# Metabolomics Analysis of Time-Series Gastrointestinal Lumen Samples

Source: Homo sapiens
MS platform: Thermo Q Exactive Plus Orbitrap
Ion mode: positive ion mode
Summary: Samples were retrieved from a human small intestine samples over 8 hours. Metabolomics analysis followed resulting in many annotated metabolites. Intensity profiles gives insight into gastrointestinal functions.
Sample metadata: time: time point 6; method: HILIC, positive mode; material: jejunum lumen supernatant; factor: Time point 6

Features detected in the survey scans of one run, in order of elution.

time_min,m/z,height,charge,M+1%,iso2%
1.01,304.2274,1.7e5,-,-,-
1.01,360.1812,1.6e5,-,-,-
1.01,289.2168,1.9e6,1,19,-
1.01,102.1279,1.3e6,-,-,-
1.01,304.1762,1.2e6,-,-,-
1.01,292.1761,6.1e5,-,-,-
1.01,271.2062,3.3e5,-,-,-
1.01,348.2026,3.1e5,-,-,-
1.01,237.1856,3.0e5,-,-,-
1.01,85.0650,2.9e5,-,-,-
1.01,265.2169,2.9e5,-,-,-
1.01,241.1801,2.7e5,-,-,-
1.01,275.2010,2.6e5,-,-,-
1.01,328.2489,2.5e5,-,-,-
1.01,329.2095,2.1e5,-,-,-
1.01,320.2075,2.0e5,-,-,-
1.01,215.1279,2.0e5,-,-,-
1.01,310.2383,2.0e5,-,-,-
1.01,286.2382,1.8e5,-,-,-
1.01,298.2384,1.7e5,-,-,-
1.01,255.1961,1.7e5,-,-,-
1.01,332.1500,1.7e5,-,-,-
1.02,289.2743,1.7e6,1,18,-
1.02,354.2646,8.9e5,1,20,-
1.02,350.2697,5.9e5,-,-,-
1.02,334.3322,5.7e5,-,-,-
1.02,278.1604,4.7e5,-,-,-
1.02,277.2168,4.0e5,-,-,-
1.02,366.2646,2.9e5,-,-,-
1.02,354.2283,2.7e5,-,-,-
1.02,380.1169,2.5e5,-,-,-
1.02,322.2384,2.4e5,-,-,-
1.02,258.2072,2.4e5,-,-,-
1.02,317.2117,2.1e5,-,-,-
1.02,253.1806,2.0e5,-,-,-
1.02,320.3165,1.8e5,-,-,-
1.02,322.1865,1.7e5,-,-,-
1.02,362.2694,1.6e5,-,-,-
1.02,273.1855,1.6e5,-,-,-
1.02,342.2281,1.6e5,-,-,-
1.03,291.1961,1.4e6,1,18,-
1.03,326.2333,1.3e6,1,21,-
1.03,459.4166,2.7e5,-,-,-
1.03,277.1291,2.1e5,-,-,-
1.03,378.3586,2.1e5,-,-,-
1.03,234.1340,2.1e5,-,-,-
1.03,169.1227,2.0e5,-,-,-
1.03,364.3426,1.5e5,-,-,-
1.04,350.3273,1.4e6,1,19,-
1.04,254.2121,1.3e6,-,-,-
1.04,211.1699,8.3e5,-,-,-
1.04,227.1647,6.6e5,-,-,-
1.04,675.6775,6.1e5,1,50,-
1.04,256.2277,5.5e5,-,-,-
1.04,275.2587,4.9e5,-,-,-
1.04,272.2226,4.8e5,-,-,-
1.04,123.1171,4.7e5,-,-,-
1.04,333.3008,4.1e5,-,-,-
1.04,175.1486,3.6e5,-,-,-
1.04,147.1171,3.3e5,-,-,-
1.04,261.2430,3.0e5,-,-,-
1.04,245.1753,2.7e5,-,-,-
1.04,230.1756,2.4e5,-,-,-
1.04,240.1963,2.3e5,-,-,-
1.04,156.1387,2.2e5,-,-,-
1.04,107.8441,2.0e5,-,-,-
1.04,61.0466,1.8e5,-,-,-
1.04,119.0858,1.8e5,-,-,-
1.04,84.5837,1.6e5,-,-,-
1.04,408.3092,2.3e6,1,21,-
1.04,173.1329,2.2e6,1,14,-
1.04,209.1780,2.1e6,1,13,-
1.04,292.2853,1.5e6,1,19,-
1.04,95.0857,1.3e6,-,-,-
1.04,163.1484,1.2e6,-,-,-
1.04,170.1543,9.6e5,-,-,-
1.04,107.0705,8.8e5,-,-,-
1.04,181.1590,8.6e5,-,-,-
1.04,417.3695,7.5e5,1,22,-
1.04,81.0700,7.3e5,-,-,-
1.04,771.6475,7.2e5,1,47,-
1.04,193.1592,7.1e5,-,-,-
1.04,370.2964,6.1e5,1,24,-
1.04,192.1514,5.8e5,-,-,-
1.04,214.0333,5.8e5,-,-,-
1.04,249.2065,5.8e5,-,-,-
1.04,214.1805,5.7e5,-,-,-
1.04,107.0857,5.3e5,-,-,-
1.04,242.1755,5.2e5,-,-,-
1.04,91.0544,5.2e5,-,-,-
1.04,336.3269,5.1e5,1,24,-
1.04,128.1072,4.7e5,-,-,-
1.04,310.3111,4.1e5,-,-,-
1.04,111.0807,3.4e5,-,-,-
1.04,93.0701,3.4e5,-,-,-
1.04,121.1015,3.2e5,-,-,-
1.04,149.1328,3.1e5,-,-,-
1.04,131.0858,3.1e5,-,-,-
1.04,105.0701,3.0e5,-,-,-
1.04,97.0650,2.9e5,-,-,-
1.04,227.1785,2.8e5,-,-,-
1.04,79.0544,2.8e5,-,-,-
1.04,430.3650,2.7e5,-,-,-
1.04,181.1226,2.7e5,-,-,-
1.04,285.2178,2.4e5,-,-,-
1.04,278.2695,2.2e5,-,-,-
1.04,123.0807,2.1e5,-,-,-
1.04,126.0915,2.0e5,-,-,-
1.04,133.1015,1.9e5,-,-,-
1.04,153.1277,1.9e5,-,-,-
1.04,296.2228,1.8e5,-,-,-
1.04,171.1018,1.7e5,-,-,-
1.04,184.1701,1.6e5,-,-,-
1.04,61.8055,1.6e5,-,-,-
1.05,198.1493,1.6e6,1,11,-
1.05,200.1649,1.5e6,-,-,-
1.05,403.3540,1.2e6,1,21,-
1.05,354.3374,1.0e6,1,22,-
1.05,192.1388,8.1e5,-,-,-
1.05,216.1600,8.1e5,-,-,-
1.05,414.3220,7.0e5,-,-,-
1.05,282.2798,4.3e5,-,-,-
1.05,394.3535,3.5e5,-,-,-
1.05,394.3169,2.9e5,-,-,-
1.05,322.2960,2.9e5,-,-,-
1.05,288.2542,2.3e5,-,-,-
1.05,477.3546,2.1e5,-,-,-
1.05,163.1121,2.0e5,-,-,-
1.05,167.1071,1.6e5,-,-,-
1.06,336.3116,1.4e6,1,17,-
1.06,321.2068,1.2e6,1,17,-
1.06,223.1697,1.2e6,-,-,-
1.06,109.1014,6.2e5,-,-,-
1.06,239.1284,5.3e5,-,-,-
1.06,95.0494,4.7e5,-,-,-
1.06,334.2385,4.4e5,-,-,-
1.06,352.3216,4.1e5,-,-,-
1.06,306.1920,3.3e5,-,-,-
1.06,205.1592,3.0e5,-,-,-
1.06,312.2541,2.7e5,-,-,-
1.06,135.1171,2.7e5,-,-,-
1.06,399.3954,2.5e5,-,-,-
1.06,380.3379,2.1e5,-,-,-
1.06,202.1442,2.0e5,-,-,-
1.06,180.1387,1.9e5,-,-,-
1.06,303.1963,1.7e5,-,-,-
1.06,141.0914,1.5e5,-,-,-
1.07,74.0966,2.2e6,-,-,-
1.07,172.1336,2.1e6,1,9,-
1.07,170.1179,1.6e6,-,-,-
1.07,345.2044,1.4e6,1,18,-
1.07,352.3065,1.1e6,1,23,-
1.07,332.2803,1.0e6,1,18,-
1.07,287.2013,1.0e6,1,20,-
1.07,188.1285,8.6e5,-,-,-
1.07,153.0914,6.8e5,-,-,-
1.07,191.1798,5.3e5,-,-,-
1.07,256.2640,4.8e5,-,-,-
1.07,458.3487,4.4e5,1,33,-
1.07,438.3796,3.7e5,-,-,-
1.07,163.0758,3.5e5,-,-,-
1.07,142.1230,3.4e5,-,-,-
1.07,335.2799,3.4e5,-,-,-
1.07,155.1069,3.3e5,-,-,-
1.07,360.3118,3.2e5,-,-,-
1.07,294.2647,3.0e5,-,-,-
1.07,135.0807,3.0e5,-,-,-
1.07,219.1959,2.8e5,-,-,-
1.07,125.0964,2.7e5,-,-,-
1.07,334.2233,2.1e5,-,-,-
1.07,217.1075,1.8e5,-,-,-
1.07,355.2678,1.8e5,-,-,-
1.07,277.2379,1.6e5,-,-,-
1.08,288.1965,6.3e5,-,-,-
1.08,101.0600,2.7e5,-,-,-
1.08,382.2597,2.0e5,-,-,-
1.08,310.2231,1.6e5,-,-,-
1.08,354.1013,1.3e6,1,19,-
1.08,356.2803,1.1e6,1,27,-
1.08,136.0219,9.6e5,-,-,-
1.08,376.3067,7.6e5,-,-,-
1.08,235.1547,4.1e5,-,-,-
1.08,328.2491,3.1e5,1,24,-
1.08,311.2223,2.3e5,-,-,-
1.08,333.2043,2.2e5,-,-,-
1.08,298.2747,1.8e5,-,-,-
1.08,221.1389,1.8e5,-,-,-
1.08,274.1444,1.8e5,-,-,-
1.09,422.3749,7.7e5,1,25,-
1.09,293.2118,5.8e5,1,23,-
1.09,279.1962,3.5e5,1,18,-
1.09,217.1627,3.3e5,-,-,-
1.09,502.3748,2.0e5,-,-,-
1.09,415.3901,1.8e5,-,-,-
1.10,200.2014,7.6e5,-,-,-
1.10,482.4061,2.5e5,1,15,-
1.10,370.2963,2.2e5,-,-,-
1.10,420.3329,2.0e5,-,-,-
1.10,285.2543,1.8e5,-,-,-
1.10,304.1915,1.7e5,-,-,-
